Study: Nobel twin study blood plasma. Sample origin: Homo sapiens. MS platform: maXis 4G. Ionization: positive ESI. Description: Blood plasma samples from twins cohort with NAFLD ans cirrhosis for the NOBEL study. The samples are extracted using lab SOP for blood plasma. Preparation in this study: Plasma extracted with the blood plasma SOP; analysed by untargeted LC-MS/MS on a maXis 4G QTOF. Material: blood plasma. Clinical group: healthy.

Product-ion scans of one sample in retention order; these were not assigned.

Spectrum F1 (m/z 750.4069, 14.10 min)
86.0963: 2.4
125.0000: 6.1
166.0638: 2.6
184.0734: 100.0
185.0757: 2.6
186.0753: 2.5
219.0917: 2.3
315.0555: 2.3
333.0667: 2.9
471.1626: 2.6
609.5258: 4.8
610.5104: 2.5
655.3108: 2.1
693.3508: 8.4
694.3484: 2.9
695.3560: 3.4
709.3804: 49.6
710.3843: 21.5
711.3784: 26.6
712.3842: 7.7
746.5633: 2.9
747.6010: 2.3

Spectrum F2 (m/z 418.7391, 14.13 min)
86.0948: 35.6
93.0693: 28.3
109.0575: 25.1
163.0172: 60.7
169.0514: 24.6
170.9936: 22.0
171.0284: 22.5
174.9993: 35.1
177.0266: 26.7
180.0519: 22.0
181.0969: 27.2
184.0722: 100.0
185.0166: 29.8
201.0192: 19.9
207.0604: 26.7
229.0436: 31.9
238.1174: 20.9
251.0598: 33.5
289.0773: 37.7
344.6751: 21.5
416.2144: 26.7
417.1750: 24.1

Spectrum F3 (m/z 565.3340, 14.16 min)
111.0799: 3.6
195.0989: 3.8
215.0217: 2.8
221.1373: 2.3
265.2795: 2.3
281.2974: 9.0
282.1060: 2.0
282.2768: 21.6
283.2827: 4.4
284.2908: 2.4
299.2847: 3.5
310.3121: 26.8
311.3144: 4.8
315.1411: 4.9
327.3302: 6.8
359.1580: 2.0
451.7981: 2.3
561.8607: 2.0
562.5354: 2.4
563.2366: 2.7
563.2721: 6.2
565.3357: 100.0

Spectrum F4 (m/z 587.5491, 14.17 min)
123.0385: 4.9
123.0848: 7.7
124.0774: 5.9
133.1056: 5.6
165.0891: 5.3
177.1607: 4.9
190.9087: 5.5
198.1377: 6.2
237.1030: 5.2
310.3127: 13.1
327.1368: 5.6
349.0491: 5.2
361.2725: 5.8
362.1593: 5.8
378.1426: 5.9
418.1399: 6.7
443.2330: 5.2
492.3025: 4.9
514.3419: 5.8
584.6167: 5.9
585.2544: 7.9
587.5529: 100.0

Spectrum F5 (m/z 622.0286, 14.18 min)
125.0041: 3.3
170.9715: 3.8
186.9709: 4.1
211.1335: 3.1
227.9244: 5.5
228.9115: 3.3
245.9337: 3.6
274.9246: 4.4
287.9443: 10.3
290.2642: 3.7
290.9267: 4.8
291.9337: 3.6
293.1767: 3.1
311.9534: 4.9
393.9862: 3.7
457.9779: 3.1
494.0122: 4.5
540.0078: 15.2
558.0145: 8.4
619.3991: 7.3
620.4096: 4.2
622.0295: 100.0

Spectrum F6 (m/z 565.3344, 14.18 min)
153.0947: 3.0
165.1041: 2.1
184.0754: 1.8
237.0771: 2.3
251.1316: 2.3
281.2942: 4.8
282.2818: 15.6
283.2865: 5.2
299.3026: 3.8
309.3255: 2.5
310.3125: 17.9
311.3060: 2.4
321.1717: 1.8
325.3080: 1.8
327.3459: 3.4
328.3348: 5.8
395.1953: 1.8
501.3375: 1.8
540.1436: 1.8
559.9753: 1.8
562.3512: 1.8
565.3322: 100.0

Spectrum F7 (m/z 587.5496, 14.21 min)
113.0595: 6.4
124.0443: 4.4
133.1019: 5.1
137.0490: 4.2
139.0744: 5.1
162.9081: 4.2
180.0721: 4.5
193.0851: 10.6
239.1215: 4.3
253.1047: 4.9
278.1469: 4.4
284.1598: 4.4
290.1830: 4.9
299.1376: 6.1
324.1565: 4.2
456.2311: 5.4
456.4132: 4.9
529.4367: 4.8
566.5565: 4.4
585.2777: 6.5
585.4581: 10.4
587.5524: 100.0

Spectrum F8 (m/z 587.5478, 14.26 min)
101.0722: 12.0
132.0956: 11.4
153.0919: 10.3
177.1083: 10.0
197.0737: 13.1
293.1809: 9.7
299.1280: 13.7
309.1992: 11.4
325.1690: 9.1
336.2004: 15.4
401.0964: 12.0
419.1598: 11.1
440.1859: 8.6
473.1984: 8.6
524.6215: 8.9
543.3959: 16.3
584.4294: 9.1
584.5248: 8.9
585.2762: 11.1
585.3246: 18.6
585.5280: 13.1
587.5564: 100.0

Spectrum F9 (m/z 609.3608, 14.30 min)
181.0836: 2.5
225.0515: 1.5
225.1153: 1.6
228.1088: 2.3
251.1181: 1.7
267.1334: 1.7
271.1161: 2.0
281.0550: 1.5
310.3100: 4.1
331.1417: 1.7
349.2011: 1.5
349.2347: 1.6
354.2016: 2.0
363.1763: 1.8
372.2095: 1.8
375.2570: 2.0
537.2722: 2.9
563.3623: 1.9
565.5582: 2.1
580.7596: 1.6
607.3300: 1.7
609.3586: 100.0

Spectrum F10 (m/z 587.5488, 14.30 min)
101.0680: 11.3
115.0762: 6.8
142.9982: 6.1
151.1123: 5.4
161.1328: 8.1
179.0995: 7.5
179.1119: 8.0
196.9568: 7.0
203.1814: 7.0
208.0497: 6.2
211.0910: 8.8
237.1026: 5.7
277.2308: 8.1
278.0578: 5.9
285.1640: 6.2
310.3072: 7.2
313.2687: 7.5
326.1891: 5.9
423.2083: 6.7
584.4396: 6.1
585.2830: 6.7
587.5482: 100.0

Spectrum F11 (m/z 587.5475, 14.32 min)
81.0708: 6.4
89.0581: 8.2
119.0838: 6.4
128.1210: 8.0
137.0604: 6.6
141.0860: 8.2
159.0143: 9.1
162.0781: 6.8
165.0895: 6.2
179.0575: 7.0
251.0882: 6.4
253.1801: 7.0
299.1354: 10.9
309.3236: 6.6
310.3100: 6.2
386.1009: 7.0
446.1638: 7.4
500.2472: 7.6
584.5136: 6.6
585.3147: 9.5
585.5284: 7.8
587.5494: 100.0

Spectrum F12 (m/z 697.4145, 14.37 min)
86.0956: 3.8
124.9991: 15.3
184.0740: 100.0
193.0823: 2.0
227.0846: 2.9
281.1369: 2.2
463.2120: 2.1
639.5004: 4.7
697.4146: 63.7

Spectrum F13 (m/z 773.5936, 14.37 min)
86.0962: 3.7
124.9998: 10.9
184.0734: 100.0
185.0771: 11.9
186.0793: 2.0
769.6006: 6.5
770.6028: 3.5

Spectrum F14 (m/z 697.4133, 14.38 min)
80.9486: 2.2
86.0961: 3.5
124.9989: 8.0
166.0632: 2.5
184.0734: 100.0
695.4252: 2.6
697.4150: 61.1

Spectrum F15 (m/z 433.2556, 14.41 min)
123.0351: 6.4
124.9983: 12.0
139.0055: 7.0
159.0306: 7.7
163.0018: 7.7
165.0894: 7.0
167.0720: 17.5
173.1014: 9.8
184.0738: 12.9
188.9998: 12.3
191.9984: 6.6
192.1161: 8.5
209.0785: 6.8
213.1100: 9.4
229.0326: 7.2
258.1042: 7.6
267.1085: 7.7
286.1496: 8.1
323.6619: 6.8
396.1050: 8.7
431.3665: 14.2
433.2558: 100.0

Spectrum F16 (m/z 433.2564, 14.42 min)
86.0957: 6.7
111.0818: 6.8
123.0393: 6.7
149.0973: 6.5
162.0808: 6.7
171.0207: 6.8
177.1039: 6.3
179.0864: 7.2
184.0698: 10.4
185.0747: 6.5
189.1601: 6.3
192.0042: 6.5
226.0466: 6.7
257.0547: 6.3
311.1486: 7.7
337.1660: 8.5
347.2406: 7.0
374.1736: 7.0
388.7886: 10.6
430.3751: 10.4
431.2432: 6.1
433.2567: 100.0

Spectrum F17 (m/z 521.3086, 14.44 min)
83.0592: 2.7
109.1006: 2.5
123.0394: 3.8
149.0478: 4.0
184.0575: 3.8
207.0286: 5.6
223.0691: 3.9
237.1105: 2.6
248.9899: 4.7
270.3183: 2.9
275.1243: 2.6
299.0670: 9.3
325.2151: 2.7
331.3491: 3.6
357.2518: 3.0
446.0108: 2.9
446.1188: 3.0
476.3333: 3.2
518.2989: 4.3
519.2228: 4.1
519.4074: 4.5
521.3097: 100.0

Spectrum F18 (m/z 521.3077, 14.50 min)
97.0669: 3.1
100.9872: 3.0
150.0709: 3.7
184.0757: 18.8
223.0599: 6.3
225.0401: 4.6
265.2723: 3.3
271.1109: 3.5
281.0504: 3.1
298.3494: 8.5
299.3566: 3.6
300.0653: 3.3
301.0620: 4.0
315.1363: 3.4
335.1457: 3.1
339.2876: 3.8
362.8119: 3.2
383.4707: 3.2
407.2000: 3.6
409.1843: 8.1
519.2975: 5.3
521.3112: 100.0

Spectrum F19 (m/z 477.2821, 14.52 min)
87.0569: 4.1
123.0810: 3.6
124.0876: 3.8
137.0572: 4.1
159.0805: 3.9
163.0197: 3.6
165.1265: 3.5
169.0809: 3.2
181.1061: 5.6
209.0613: 3.7
250.1499: 4.4
251.0471: 3.8
252.1407: 5.6
313.1598: 4.6
363.1781: 3.4
407.8039: 4.4
435.9641: 4.8
475.2195: 3.8
475.2818: 6.2
475.3152: 3.7
475.4326: 5.5
477.2790: 100.0

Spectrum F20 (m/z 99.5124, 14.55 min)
76.0702: 12.6
79.0002: 28.4
84.9450: 6.6
87.8948: 5.4
88.0034: 36.8
89.0022: 9.3
97.0112: 100.0
98.0112: 3.3

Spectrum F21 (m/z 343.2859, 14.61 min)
80.9473: 7.6
86.0983: 13.8
95.0827: 8.1
123.0418: 7.6
124.1177: 7.4
162.9074: 6.2
178.0592: 11.9
181.0785: 7.4
183.0614: 9.0
184.0730: 100.0
198.1209: 7.8
236.2417: 9.7
240.2321: 7.4
250.2527: 10.0
251.1124: 5.7
254.2165: 6.9
255.1182: 6.4
256.2554: 5.7
264.2652: 39.2
265.2755: 29.2
301.1422: 5.9
341.1576: 7.1

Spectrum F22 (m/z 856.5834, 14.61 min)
86.0980: 8.3
125.0010: 13.1
146.9818: 100.0
164.9909: 8.7
184.0719: 64.1
559.5089: 6.3
607.4979: 6.5
619.4742: 17.8
651.5364: 10.7
671.5049: 9.2
672.4974: 6.7
673.5182: 45.7
674.5241: 19.2
731.4927: 9.2
743.4581: 6.7
790.5599: 8.1
794.6066: 12.5
797.4985: 13.0
798.5248: 7.2
802.5345: 10.4
854.5659: 31.3
856.5891: 61.2

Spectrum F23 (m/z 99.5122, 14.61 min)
79.9975: 14.1
88.0028: 57.0
89.0019: 24.3
97.0087: 100.0
98.0050: 10.5

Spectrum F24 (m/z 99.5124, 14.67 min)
78.9990: 16.9
83.9970: 2.9
88.0042: 47.0
89.0025: 13.4
97.0095: 100.0
98.0069: 22.5

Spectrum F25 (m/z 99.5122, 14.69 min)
78.9988: 13.5
79.9973: 4.2
83.9965: 3.2
88.0042: 62.1
89.0017: 12.9
93.0019: 2.0
97.0096: 100.0
98.0072: 25.5

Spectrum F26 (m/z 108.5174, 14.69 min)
75.9445: 4.6
77.9386: 5.8
78.9993: 38.3
80.9315: 4.6
83.9934: 10.2
84.9446: 5.3
87.0056: 21.7
88.0035: 97.4
89.0079: 18.8
90.9985: 5.6
93.0071: 5.4
93.9551: 4.6
97.0094: 100.0
98.0117: 44.6
101.9490: 2.8
106.0150: 57.4
107.0137: 11.5

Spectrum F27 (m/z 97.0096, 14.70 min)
78.9309: 8.5
79.0005: 32.2
88.0043: 33.1
88.0839: 8.8
97.0096: 100.0

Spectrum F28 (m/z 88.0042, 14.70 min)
74.9975: 8.7
75.9374: 5.8
78.9985: 15.8
82.9943: 8.9
83.9973: 9.9
85.0069: 5.8
88.0048: 100.0

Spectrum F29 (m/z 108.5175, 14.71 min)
77.9984: 12.7
78.9987: 21.1
79.9966: 5.7
81.9324: 3.4
83.9972: 7.0
85.0067: 6.5
87.0051: 16.1
88.0035: 32.2
88.0967: 6.6
89.0078: 8.7
93.9593: 5.5
96.0095: 17.3
97.0097: 100.0
97.0765: 4.1
98.0143: 78.3
98.1326: 4.5
98.9503: 8.5
100.0100: 5.0
105.0170: 11.0
106.0139: 28.6

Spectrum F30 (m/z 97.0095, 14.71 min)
79.0008: 15.1
85.0074: 27.4
87.0029: 15.1
88.0037: 35.3
97.0102: 100.0

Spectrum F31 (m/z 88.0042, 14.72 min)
78.9993: 23.3
79.9958: 17.0
81.0014: 10.7
83.9963: 29.9
88.0039: 100.0

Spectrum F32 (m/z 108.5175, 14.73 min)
78.9978: 26.1
79.0182: 6.4
82.9951: 20.0
86.0060: 34.9
87.0057: 100.0
88.0034: 10.7
89.0072: 12.0
89.9064: 13.6
95.0089: 14.1
96.0104: 67.2
97.0086: 59.7
98.0124: 97.3
99.0138: 10.4
106.0142: 70.7

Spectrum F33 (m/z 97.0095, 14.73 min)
77.9974: 16.4
85.0052: 19.1
86.0048: 16.4
87.0041: 41.6
88.0036: 13.4
90.0024: 15.8
93.0040: 10.7
97.0090: 100.0

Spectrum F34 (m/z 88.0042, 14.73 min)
77.5012: 41.3
79.0032: 25.1
86.3434: 21.7
88.0051: 100.0

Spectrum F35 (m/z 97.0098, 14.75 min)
77.9989: 26.4
80.0036: 12.8
81.9989: 9.2
82.9964: 31.5
85.0067: 21.0
86.0060: 28.2
87.0034: 100.0
87.0286: 11.0
88.0052: 21.5
92.0031: 6.2
95.0152: 30.2
95.0507: 3.1
97.0080: 25.6

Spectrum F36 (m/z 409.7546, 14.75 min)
86.0947: 17.7
124.9999: 9.5
162.9473: 11.1
163.0140: 6.5
180.9570: 17.3
198.9689: 5.7
216.9792: 5.3
319.1962: 7.4
331.2123: 15.2
337.2039: 18.7
338.2098: 5.4
341.1795: 100.0
342.1857: 21.5
359.1871: 10.0
362.2457: 5.3
363.2223: 5.9
364.2265: 6.2
371.2650: 28.4
371.7658: 11.2
380.2670: 16.4
380.7704: 10.7
409.7591: 10.5

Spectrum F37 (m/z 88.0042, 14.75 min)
78.0010: 100.0
79.0017: 34.8
82.0005: 53.0
83.9991: 63.6
84.9882: 63.6
85.0226: 63.6
86.0061: 77.3

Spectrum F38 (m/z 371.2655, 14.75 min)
84.9549: 4.0
102.0957: 3.9
124.0914: 4.8
162.9452: 11.3
180.9581: 11.4
198.9651: 7.9
199.9691: 4.9
202.8909: 4.2
216.9808: 7.3
229.1958: 9.7
244.0097: 3.8
244.1501: 4.0
264.1602: 5.1
264.2388: 4.0
264.2688: 8.3
282.0201: 4.5
301.0100: 4.9
305.8660: 4.2
362.2626: 5.9
362.7686: 7.2
367.8426: 4.0
371.2646: 100.0

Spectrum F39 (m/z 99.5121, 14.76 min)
77.9977: 7.4
78.9994: 12.2
79.0186: 5.1
79.9966: 2.2
82.9949: 2.3
83.9967: 6.1
87.0040: 70.5
88.0035: 48.5
88.0233: 9.0
89.0021: 9.7
94.0278: 3.0
96.0098: 44.8
97.0095: 100.0
98.0070: 18.6

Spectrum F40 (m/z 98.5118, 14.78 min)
77.9983: 14.8
78.9977: 2.8
82.9963: 4.8
87.0043: 100.0
88.0045: 12.3
96.0092: 68.7
97.0095: 30.8

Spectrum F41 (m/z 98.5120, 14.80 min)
77.9992: 13.5
78.9986: 2.8
82.9966: 5.9
86.0064: 3.9
87.0041: 100.0
88.0045: 10.4
95.0125: 2.8
96.0095: 75.9
97.0087: 11.1

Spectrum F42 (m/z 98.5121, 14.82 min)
77.9984: 17.1
82.9965: 3.3
86.0051: 2.1
87.0040: 100.0
88.0042: 6.4
95.0112: 2.2
96.0094: 80.4
97.0104: 8.5

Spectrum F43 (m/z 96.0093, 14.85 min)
77.0004: 34.8
84.9520: 11.2
86.0061: 100.0
87.0031: 61.2
90.9474: 8.7
96.0090: 68.0

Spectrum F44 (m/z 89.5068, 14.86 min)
77.9989: 11.4
82.9958: 3.1
87.0042: 100.0
88.0051: 2.5

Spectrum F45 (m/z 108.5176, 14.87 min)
77.0001: 2.1
77.9986: 16.1
82.9967: 5.6
86.0059: 7.6
87.0040: 100.0
95.0109: 5.0
96.0091: 62.0
98.0147: 3.1
99.9468: 2.0
105.0149: 12.2

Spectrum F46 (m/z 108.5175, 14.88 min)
77.9990: 16.0
82.9965: 4.2
86.0064: 7.2
87.0041: 100.0
95.0111: 4.0
96.0092: 57.8
98.0153: 3.5
99.0143: 2.4
105.0153: 7.7

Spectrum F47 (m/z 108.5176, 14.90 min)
77.9995: 17.6
82.9971: 5.3
86.0071: 9.3
87.0042: 100.0
90.9485: 2.4
95.0104: 4.0
96.0093: 63.3
98.0139: 2.8
105.0145: 8.8

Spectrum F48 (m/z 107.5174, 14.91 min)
77.0023: 20.3
77.9983: 6.2
81.9981: 12.5
84.0163: 11.0
85.0062: 6.6
85.9787: 5.8
86.0058: 100.0
87.0045: 34.9
88.9304: 28.1
88.9519: 5.6
89.9055: 7.7
90.9037: 9.8
93.0205: 18.4
94.0196: 7.4
95.0118: 85.6
95.0320: 8.6
96.0093: 26.9
96.0338: 5.8
97.0264: 11.7
102.0259: 6.4
104.0166: 7.5
104.0321: 6.4

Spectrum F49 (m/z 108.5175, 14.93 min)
77.9986: 18.6
82.9968: 6.5
86.0074: 5.8
87.0041: 100.0
95.0113: 6.3
96.0094: 55.6
98.0139: 2.5
99.9488: 2.0
105.0146: 11.0

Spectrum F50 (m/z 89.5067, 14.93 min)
77.9992: 14.1
82.9962: 6.5
86.0069: 4.0
87.0041: 100.0
88.0040: 2.1

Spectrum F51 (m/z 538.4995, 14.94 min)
95.0093: 9.4
152.9744: 9.4
201.8318: 9.8
250.9092: 10.3
261.9300: 10.5
377.8828: 9.6
386.4701: 9.6
390.2006: 9.6
395.4860: 9.4
404.4970: 10.3
424.4746: 9.6
433.9258: 11.2
439.2656: 12.3
442.3095: 9.4
445.4318: 9.4
454.2252: 9.2
462.9249: 13.1
487.3860: 10.9
498.4951: 62.2
498.6647: 14.0
507.4961: 100.0
531.0047: 10.1

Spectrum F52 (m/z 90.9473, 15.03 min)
75.9447: 5.4
78.0009: 20.8
79.0197: 5.8
81.9370: 25.9
82.9969: 5.8
87.0039: 100.0
88.0245: 12.2
88.9301: 6.5
89.0038: 9.1
90.9460: 3.5
